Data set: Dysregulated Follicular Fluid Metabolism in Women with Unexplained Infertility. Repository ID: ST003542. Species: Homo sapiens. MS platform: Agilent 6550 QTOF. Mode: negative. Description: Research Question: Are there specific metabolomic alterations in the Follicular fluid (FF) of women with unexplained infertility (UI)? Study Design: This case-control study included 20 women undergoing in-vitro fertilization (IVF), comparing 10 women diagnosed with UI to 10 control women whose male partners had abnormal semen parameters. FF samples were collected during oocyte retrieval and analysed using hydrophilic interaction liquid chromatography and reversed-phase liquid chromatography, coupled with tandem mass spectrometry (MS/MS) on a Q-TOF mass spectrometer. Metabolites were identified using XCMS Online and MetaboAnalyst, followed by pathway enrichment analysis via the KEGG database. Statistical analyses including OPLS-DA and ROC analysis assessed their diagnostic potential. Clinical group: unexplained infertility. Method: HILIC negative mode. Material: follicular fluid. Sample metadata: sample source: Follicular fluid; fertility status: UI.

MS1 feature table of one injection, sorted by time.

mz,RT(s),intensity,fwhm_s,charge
181.9191,994,9.5e2,19,-
114.9888,994,9.2e2,30,-
140.9174,994,7.7e2,27,-
155.8656,997,1.2e3,30,-
200.9510,997,1.2e3,114,-
120.9369,997,9.0e2,37,-
177.9025,997,8.7e2,19,-
365.0184,997,8.0e2,24,-
112.9218,997,7.5e2,19,-
256.7680,997,6.8e2,28,-
313.0815,997,3.8e2,20,-
199.9541,1000,1.1e3,52,-
146.9635,1000,1.0e3,31,-
177.0183,1000,9.4e2,31,-
375.0501,1000,8.9e2,31,-
178.9486,1000,8.5e2,17,-
269.9673,1000,8.1e2,24,-
207.0417,1000,6.1e2,33,-
254.7706,1000,6.1e2,17,-
326.9905,1000,4.6e2,24,-
196.8766,1003,9.3e2,19,-
224.8412,1003,4.5e2,21,-
134.0250,1003,3.3e2,37,-
297.0244,1007,1.1e3,22,-
161.9482,1007,1.0e3,36,-
146.9599,1007,7.8e2,32,-
258.7655,1007,6.8e2,24,-
157.8629,1007,5.8e2,17,-
304.9130,1007,5.4e2,17,-
299.9496,1007,4.6e2,22,-
151.9198,1007,4.5e2,32,-
185.8755,1007,3.8e2,15,-
354.9927,1009,1.1e3,27,-
203.7979,1009,5.6e2,23,-
176.9573,1009,5.5e2,17,-
110.9091,1009,4.1e2,37,-
117.0391,1011,7.5e2,15,-
121.0298,1011,6.9e2,93,-
127.0023,1011,5.0e2,26,-
150.8616,1011,3.8e2,17,-
